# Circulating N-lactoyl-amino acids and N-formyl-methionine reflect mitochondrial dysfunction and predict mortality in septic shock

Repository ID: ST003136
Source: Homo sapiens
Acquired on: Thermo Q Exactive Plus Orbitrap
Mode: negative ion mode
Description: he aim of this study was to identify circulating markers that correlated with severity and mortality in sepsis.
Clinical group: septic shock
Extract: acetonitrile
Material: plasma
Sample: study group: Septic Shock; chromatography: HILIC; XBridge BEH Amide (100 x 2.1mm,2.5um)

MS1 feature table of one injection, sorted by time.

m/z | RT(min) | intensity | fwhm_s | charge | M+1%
241.093 | 5.44 | 4.4e5 | 6 | - | -
200.033 | 5.44 | 2.7e5 | 6 | - | -
215.104 | 5.44 | 1.4e5 | 5 | - | -
244.113 | 5.44 | 1.2e5 | 16 | - | -
220.083 | 5.44 | 1.1e5 | 7 | - | -
127.051 | 5.44 | 9.5e4 | 6 | - | -
146.082 | 5.44 | 8.3e4 | 5 | - | -
127.040 | 5.44 | 7.9e4 | 10 | - | -
205.072 | 5.44 | 7.7e4 | 8 | - | -
296.882 | 5.44 | 7.2e4 | 6 | - | -
134.036 | 5.44 | 5.3e4 | 5 | - | -
265.075 | 5.44 | 5.1e4 | 6 | - | -
157.058 | 5.46 | 7.4e5 | 9 | - | -
337.054 | 5.46 | 6.9e5 | 6 | - | -
187.001 | 5.46 | 4.9e5 | 15 | - | -
190.011 | 5.46 | 2.9e5 | 7 | - | -
233.007 | 5.46 | 2.0e5 | 7 | - | -
343.074 | 5.46 | 2.0e5 | 6 | - | -
168.991 | 5.46 | 1.6e5 | 8 | - | -
171.067 | 5.46 | 1.5e5 | 15 | - | -
261.038 | 5.46 | 1.2e5 | 6 | - | -
151.061 | 5.46 | 1.2e5 | 19 | - | -
263.017 | 5.46 | 1.1e5 | 6 | - | -
209.022 | 5.46 | 8.8e4 | 10 | - | -
283.053 | 5.46 | 7.9e4 | 7 | - | -
135.045 | 5.46 | 4.6e4 | 20 | - | -
141.031 | 5.46 | 4.4e4 | 5 | - | -
452.902 | 5.48 | 5.3e5 | 14 | - | -
132.946 | 5.48 | 3.7e5 | 15 | - | -
156.968 | 5.48 | 2.7e5 | 6 | - | -
192.954 | 5.48 | 2.4e5 | 5 | - | -
217.012 | 5.48 | 1.5e5 | 8 | - | -
127.077 | 5.48 | 1.3e5 | 9 | - | -
435.031 | 5.48 | 1.2e5 | 12 | - | -
393.883 | 5.48 | 9.4e4 | 15 | - | -
170.970 | 5.48 | 9.3e4 | 5 | - | -
338.969 | 5.48 | 8.9e4 | 10 | - | -
436.946 | 5.48 | 7.7e4 | 10 | - | -
686.811 | 5.50 | 8.6e5 | 12 | 1 | 20
588.834 | 5.50 | 8.0e5 | 14 | 1 | 14
108.013 | 5.50 | 7.1e5 | 6 | - | -
277.033 | 5.50 | 5.7e5 | 12 | 1 | 11
205.989 | 5.50 | 5.7e5 | 5 | - | -
336.971 | 5.50 | 5.0e5 | 12 | - | -
784.788 | 5.50 | 4.9e5 | 9 | 1 | 24
744.853 | 5.50 | 4.9e5 | 8 | 1 | 21
454.919 | 5.50 | 4.3e5 | 9 | 1 | 12
356.940 | 5.50 | 4.0e5 | 10 | - | -
238.994 | 5.50 | 3.9e5 | 9 | - | -
434.948 | 5.50 | 3.8e5 | 12 | - | -
604.866 | 5.50 | 3.7e5 | 12 | 1 | 19
354.925 | 5.50 | 3.2e5 | 13 | - | -
433.907 | 5.50 | 3.0e5 | 9 | - | -
290.088 | 5.50 | 2.9e5 | 5 | - | -
173.082 | 5.50 | 2.7e5 | 7 | - | -
552.896 | 5.50 | 2.6e5 | 7 | - | -
217.119 | 5.50 | 2.3e5 | 6 | - | -
143.970 | 5.50 | 2.2e5 | 14 | - | -
650.852 | 5.50 | 2.0e5 | 12 | - | -
454.900 | 5.50 | 2.0e5 | 12 | - | -
201.017 | 5.50 | 2.0e5 | 13 | - | -
436.906 | 5.50 | 1.9e5 | 10 | - | -
214.956 | 5.50 | 1.6e5 | 14 | - | -
134.944 | 5.50 | 1.6e5 | 14 | - | -
375.010 | 5.50 | 1.5e5 | 8 | - | -
158.982 | 5.50 | 1.4e5 | 13 | - | -
532.924 | 5.50 | 1.4e5 | 8 | - | -
285.086 | 5.50 | 1.1e5 | 5 | - | -
531.883 | 5.50 | 1.1e5 | 8 | - | -
650.875 | 5.50 | 1.0e5 | 5 | - | -
293.919 | 5.50 | 1.0e5 | 12 | - | -
491.860 | 5.50 | 8.9e4 | 13 | - | -
510.885 | 5.50 | 8.7e4 | 9 | - | -
391.896 | 5.50 | 8.2e4 | 10 | - | -
592.831 | 5.50 | 8.1e4 | 8 | - | -
290.932 | 5.50 | 8.1e4 | 5 | - | -
171.139 | 5.50 | 8.0e4 | 24 | - | -
644.800 | 5.50 | 7.5e4 | 16 | - | -
230.026 | 5.50 | 5.4e4 | 5 | - | -
212.957 | 5.51 | 9.9e5 | 16 | - | -
335.930 | 5.51 | 6.6e5 | 10 | 1 | 9
228.028 | 5.51 | 5.4e5 | 6 | - | -
550.878 | 5.51 | 4.8e5 | 12 | 1 | 14
97.977 | 5.51 | 4.1e5 | 12 | - | -
338.929 | 5.51 | 3.5e5 | 10 | - | -
648.854 | 5.51 | 3.1e5 | 12 | - | -
238.026 | 5.51 | 2.0e5 | 3 | - | -
882.766 | 5.51 | 1.9e5 | 10 | 1 | 32
237.953 | 5.51 | 1.7e5 | 12 | - | -
187.109 | 5.51 | 1.7e5 | 7 | - | -
240.952 | 5.51 | 1.5e5 | 12 | - | -
842.829 | 5.51 | 1.3e5 | 7 | - | -
435.904 | 5.51 | 1.1e5 | 8 | - | -
690.809 | 5.51 | 1.1e5 | 12 | - | -
159.056 | 5.51 | 1.0e5 | 13 | - | -
844.828 | 5.51 | 9.9e4 | 8 | - | -
472.986 | 5.51 | 9.3e4 | 7 | - | -
352.724 | 5.51 | 9.0e4 | 8 | - | -
258.964 | 5.51 | 8.4e4 | 10 | - | -
534.883 | 5.51 | 8.3e4 | 8 | - | -
